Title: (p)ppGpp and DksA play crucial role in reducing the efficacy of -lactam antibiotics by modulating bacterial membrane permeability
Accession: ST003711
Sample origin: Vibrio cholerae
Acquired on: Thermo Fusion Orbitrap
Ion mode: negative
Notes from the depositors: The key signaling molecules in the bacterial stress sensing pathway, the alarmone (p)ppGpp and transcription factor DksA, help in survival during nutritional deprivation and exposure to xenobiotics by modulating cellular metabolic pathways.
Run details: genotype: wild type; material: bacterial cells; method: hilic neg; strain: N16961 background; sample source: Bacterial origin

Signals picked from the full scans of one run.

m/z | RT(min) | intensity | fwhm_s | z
134.926 | 20.56 | 3.9e4 | 124 | -
232.837 | 20.56 | 1.2e4 | 89 | -
400.758 | 20.56 | 1.2e4 | 85 | -
92.933 | 20.56 | 6.9e3 | 96 | -
460.714 | 20.56 | 5.8e3 | 64 | -
574.663 | 20.56 | 5.7e3 | 30 | -
556.693 | 20.56 | 5.6e3 | 11 | -
169.087 | 20.56 | 5.5e3 | 30 | -
372.831 | 20.56 | 5.0e3 | 34 | -
558.690 | 20.56 | 4.6e3 | 16 | -
332.812 | 20.56 | 4.6e3 | 55 | -
212.957 | 20.59 | 1.0e4 | 28 | -
384.727 | 20.59 | 6.1e3 | 108 | -
215.010 | 20.59 | 5.5e3 | 66 | -
426.794 | 20.62 | 8.4e3 | 78 | -
230.845 | 20.65 | 1.2e4 | 96 | -
518.698 | 20.65 | 1.2e4 | 80 | -
312.791 | 20.65 | 8.6e3 | 62 | -
502.724 | 20.65 | 8.4e3 | 18 | -
446.763 | 20.65 | 6.3e3 | 124 | -
252.979 | 20.65 | 4.8e3 | 32 | -
482.704 | 20.68 | 7.8e3 | 85 | -
520.696 | 20.68 | 6.4e3 | 98 | -
438.750 | 20.70 | 5.3e3 | 80 | -
230.840 | 20.73 | 2.1e4 | 96 | -
304.778 | 20.73 | 1.3e4 | 92 | -
420.779 | 20.73 | 7.1e3 | 110 | -
544.657 | 20.73 | 4.9e3 | 39 | -
380.709 | 20.73 | 4.8e3 | 21 | -
498.649 | 20.73 | 4.7e3 | 21 | -
246.814 | 20.76 | 4.3e4 | 106 | -
161.945 | 20.76 | 1.4e4 | 135 | -
404.747 | 20.76 | 1.1e4 | 76 | -
362.737 | 20.76 | 7.1e3 | 55 | -
136.941 | 20.76 | 5.3e3 | 78 | -
250.809 | 20.79 | 8.4e3 | 92 | -
264.961 | 20.79 | 6.6e3 | 14 | -
556.636 | 20.79 | 5.1e3 | 57 | -
518.681 | 20.79 | 4.7e3 | 82 | -
185.082 | 20.79 | 4.6e3 | 30 | -
310.794 | 20.82 | 1.5e4 | 82 | -
348.768 | 20.82 | 1.1e4 | 71 | -
436.753 | 20.82 | 1.1e4 | 82 | -
402.750 | 20.82 | 8.7e3 | 89 | -
494.654 | 20.85 | 1.4e4 | 89 | -
558.633 | 20.85 | 6.8e3 | 76 | -
672.520 | 20.85 | 5.2e3 | 27 | -
88.004 | 20.85 | 5.0e3 | 37 | -
286.807 | 20.88 | 1.0e4 | 66 | -
576.658 | 20.88 | 7.2e3 | 59 | -
498.631 | 20.88 | 5.4e3 | 59 | -
360.739 | 20.88 | 5.2e3 | 55 | -
302.781 | 20.91 | 1.8e4 | 89 | -
492.656 | 20.91 | 8.9e3 | 57 | -
306.776 | 20.91 | 4.9e3 | 41 | -
504.722 | 20.91 | 4.8e3 | 16 | -
494.636 | 20.94 | 4.9e3 | 43 | -
320.747 | 20.97 | 2.8e4 | 94 | -
134.944 | 20.97 | 6.9e3 | 44 | -
460.657 | 20.97 | 5.9e3 | 92 | -
616.593 | 20.97 | 5.5e3 | 32 | -
434.672 | 20.97 | 4.7e3 | 18 | -
422.719 | 21.00 | 1.1e4 | 85 | -
107.025 | 21.00 | 5.7e3 | 35 | -
550.619 | 21.00 | 5.5e3 | 43 | -
696.545 | 21.00 | 4.7e3 | 11 | -
306.770 | 21.03 | 1.7e4 | 92 | -
324.741 | 21.03 | 1.5e4 | 105 | -
169.877 | 21.03 | 1.1e4 | 41 | -
434.755 | 21.03 | 7.8e3 | 48 | -
394.737 | 21.03 | 7.4e3 | 67 | -
382.700 | 21.03 | 6.6e3 | 122 | -
458.717 | 21.03 | 5.4e3 | 62 | -
117.056 | 21.03 | 4.9e3 | 18 | -
223.082 | 21.03 | 4.8e3 | 23 | -
90.936 | 21.06 | 1.9e4 | 99 | -
534.589 | 21.06 | 5.3e3 | 64 | -
252.979 | 21.06 | 5.0e3 | 23 | -
86.025 | 21.06 | 4.7e3 | 20 | -
378.711 | 21.09 | 8.4e3 | 89 | -
474.690 | 21.09 | 8.2e3 | 43 | -
400.671 | 21.09 | 5.9e3 | 78 | -
136.923 | 21.12 | 1.3e4 | 105 | -
346.771 | 21.12 | 1.2e4 | 85 | -
117.955 | 21.12 | 1.0e4 | 121 | -
322.801 | 21.12 | 8.7e3 | 90 | -
572.582 | 21.12 | 6.9e3 | 46 | -
630.522 | 21.12 | 5.6e3 | 20 | -
134.036 | 21.12 | 4.7e3 | 23 | -
322.744 | 21.15 | 3.1e4 | 106 | -
418.724 | 21.15 | 1.3e4 | 114 | -
478.680 | 21.15 | 8.7e3 | 73 | -
566.589 | 21.15 | 6.8e3 | 27 | -
476.688 | 21.15 | 6.0e3 | 78 | -
418.781 | 21.15 | 5.5e3 | 101 | -
154.037 | 21.15 | 5.0e3 | 16 | -
320.804 | 21.18 | 7.9e3 | 76 | -
480.677 | 21.18 | 7.5e3 | 94 | -
496.651 | 21.21 | 9.4e3 | 82 | -
682.454 | 21.21 | 4.7e3 | 16 | -
127.001 | 21.24 | 4.0e4 | 51 | -
240.798 | 21.24 | 2.4e4 | 119 | -
420.721 | 21.24 | 1.7e4 | 110 | -
414.705 | 21.24 | 8.7e3 | 99 | -
436.669 | 21.24 | 6.8e3 | 48 | -
398.731 | 21.24 | 6.0e3 | 82 | -
646.496 | 21.24 | 5.1e3 | 43 | -
626.547 | 21.24 | 4.7e3 | 27 | -
496.633 | 21.27 | 9.7e3 | 78 | -
328.901 | 21.27 | 4.9e3 | 53 | -
374.985 | 21.27 | 4.8e3 | 18 | -
376.713 | 21.30 | 9.0e3 | 78 | -
470.667 | 21.30 | 5.3e3 | 55 | -
666.481 | 21.30 | 5.0e3 | 50 | -
454.635 | 21.33 | 1.3e4 | 80 | -
450.617 | 21.33 | 6.3e3 | 71 | -
265.148 | 21.35 | 2.0e4 | 11 | -
470.609 | 21.35 | 1.8e4 | 101 | -
398.674 | 21.35 | 1.4e4 | 82 | -
250.982 | 21.35 | 1.2e4 | 51 | -
552.613 | 21.35 | 9.5e3 | 74 | -
674.439 | 21.35 | 5.6e3 | 71 | -
468.612 | 21.38 | 1.0e4 | 69 | -
472.664 | 21.38 | 5.5e3 | 39 | -
202.987 | 21.38 | 4.7e3 | 16 | -
468.247 | 21.38 | 4.6e3 | 23 | -
394.679 | 21.41 | 1.3e4 | 96 | -
338.775 | 21.41 | 1.3e4 | 129 | -
308.767 | 21.41 | 6.7e3 | 92 | -
668.478 | 21.41 | 6.6e3 | 60 | -
101.981 | 21.41 | 5.6e3 | 23 | -
136.997 | 21.41 | 4.7e3 | 30 | -
242.795 | 21.44 | 9.7e3 | 50 | -
194.906 | 21.44 | 6.6e3 | 67 | -
93.034 | 21.44 | 6.1e3 | 64 | -
546.596 | 21.44 | 5.2e3 | 59 | -
125.035 | 21.44 | 5.1e3 | 25 | -
336.778 | 21.47 | 1.0e4 | 126 | -
396.734 | 21.47 | 9.2e3 | 62 | -
380.703 | 21.47 | 8.7e3 | 110 | -
568.586 | 21.47 | 8.2e3 | 53 | -
71.014 | 21.47 | 6.3e3 | 117 | -
466.591 | 21.47 | 6.0e3 | 25 | -
145.087 | 21.47 | 5.8e3 | 57 | -
608.522 | 21.47 | 4.6e3 | 18 | -
304.773 | 21.50 | 1.3e4 | 112 | -
474.604 | 21.50 | 8.2e3 | 69 | -
548.537 | 21.50 | 6.7e3 | 59 | -
341.750 | 21.50 | 5.1e3 | 51 | -
246.872 | 21.50 | 4.9e3 | 20 | -
458.630 | 21.50 | 4.8e3 | 59 | -
396.677 | 21.53 | 2.0e4 | 92 | -
472.607 | 21.53 | 1.6e4 | 105 | -
473.218 | 21.53 | 5.7e3 | 66 | -
123.056 | 21.56 | 6.0e3 | 60 | -
158.127 | 21.59 | 6.8e3 | 137 | -
286.912 | 21.59 | 5.2e3 | 21 | -
554.610 | 21.62 | 6.6e3 | 98 | -
376.684 | 21.62 | 5.8e3 | 43 | -
592.631 | 21.62 | 5.7e3 | 98 | -
248.830 | 21.62 | 4.9e3 | 9 | -
256.843 | 21.65 | 7.6e3 | 66 | -
688.493 | 21.65 | 6.1e3 | 43 | -
356.818 | 21.65 | 5.0e3 | 23 | -
450.646 | 21.65 | 4.8e3 | 12 | -
588.525 | 21.68 | 7.8e3 | 28 | -
252.979 | 21.68 | 5.0e3 | 16 | -
464.594 | 21.71 | 1.2e4 | 76 | -
232.925 | 21.71 | 6.6e3 | 21 | -
134.944 | 21.71 | 5.0e3 | 32 | -
719.487 | 21.74 | 1.5e4 | 16 | 1
570.584 | 21.74 | 8.9e3 | 96 | -
392.659 | 21.74 | 7.7e3 | 74 | -
658.466 | 21.74 | 6.7e3 | 105 | -
375.248 | 21.74 | 6.4e3 | 35 | -
745.503 | 21.74 | 6.3e3 | 35 | -
826.297 | 21.74 | 5.8e3 | 23 | -
207.139 | 21.74 | 5.4e3 | 43 | -
584.533 | 21.74 | 4.5e3 | 14 | -
456.633 | 21.77 | 1.0e4 | 90 | -
280.888 | 21.77 | 8.8e3 | 67 | -
340.773 | 21.77 | 6.3e3 | 119 | -
736.392 | 21.77 | 5.1e3 | 12 | -
338.689 | 21.80 | 6.0e3 | 43 | -
113.061 | 21.80 | 5.1e3 | 57 | -
209.854 | 21.80 | 4.6e3 | 25 | -
101.981 | 21.83 | 6.0e3 | 66 | -
157.052 | 21.83 | 5.4e3 | 80 | -
610.461 | 21.83 | 4.8e3 | 28 | -
544.599 | 21.83 | 4.6e3 | 27 | -
586.529 | 21.86 | 7.9e3 | 32 | -
524.549 | 21.86 | 7.2e3 | 92 | -
444.625 | 21.86 | 6.3e3 | 85 | -
378.705 | 21.86 | 5.7e3 | 94 | -
604.498 | 21.89 | 1.1e4 | 69 | -
530.565 | 21.89 | 9.8e3 | 78 | -
354.820 | 21.89 | 7.7e3 | 50 | -
682.425 | 21.89 | 6.4e3 | 80 | -
542.545 | 21.89 | 5.3e3 | 59 | -
201.802 | 21.92 | 1.4e4 | 66 | -
606.495 | 21.92 | 7.9e3 | 76 | -
768.337 | 21.92 | 6.8e3 | 39 | -
296.919 | 21.92 | 6.1e3 | 64 | -
178.843 | 21.92 | 5.2e3 | 20 | -
538.526 | 21.95 | 1.1e4 | 57 | -
434.755 | 21.95 | 5.0e3 | 11 | -
378.711 | 21.95 | 5.0e3 | 9 | -
532.563 | 21.98 | 6.1e3 | 80 | -
206.879 | 21.98 | 5.7e3 | 23 | -
504.654 | 21.98 | 4.8e3 | 21 | -
332.773 | 22.01 | 5.0e3 | 25 | -
572.581 | 22.01 | 4.9e3 | 16 | -
258.859 | 22.01 | 4.7e3 | 30 | -
618.475 | 22.03 | 8.6e3 | 71 | -
602.501 | 22.03 | 7.7e3 | 87 | -
330.776 | 22.03 | 6.2e3 | 51 | -
828.294 | 22.06 | 6.5e3 | 46 | -
746.345 | 22.06 | 5.8e3 | 51 | -
121.039 | 22.12 | 4.6e3 | 21 | -
193.816 | 22.15 | 7.4e3 | 51 | -
155.866 | 22.18 | 6.5e3 | 64 | -
394.650 | 22.18 | 6.3e3 | 41 | -
123.056 | 22.18 | 5.4e3 | 21 | -
770.334 | 22.18 | 5.2e3 | 46 | -
218.986 | 22.21 | 4.6e3 | 11 | -
504.683 | 22.24 | 5.0e3 | 35 | -
374.985 | 22.24 | 4.8e3 | 27 | -
298.156 | 22.27 | 4.7e3 | 48 | -
375.249 | 22.30 | 5.3e3 | 46 | -
784.282 | 22.30 | 4.7e3 | 20 | -
124.001 | 22.39 | 5.8e3 | 43 | -
302.746 | 22.39 | 5.2e3 | 37 | -
826.297 | 22.39 | 4.9e3 | 21 | -
772.332 | 22.39 | 4.8e3 | 25 | -
581.514 | 22.42 | 5.2e3 | 12 | -
131.071 | 22.45 | 4.6e3 | 62 | -
169.877 | 22.51 | 7.6e3 | 48 | -
674.439 | 22.54 | 4.6e3 | 14 | -
209.854 | 22.57 | 5.7e3 | 32 | -
334.789 | 22.60 | 5.0e3 | 18 | -
330.833 | 22.60 | 4.9e3 | 44 | -
450.732 | 22.63 | 4.9e3 | 16 | -
358.834 | 22.74 | 5.1e3 | 41 | -
200.174 | 22.80 | 4.7e3 | 21 | -
162.842 | 22.83 | 6.3e3 | 16 | -
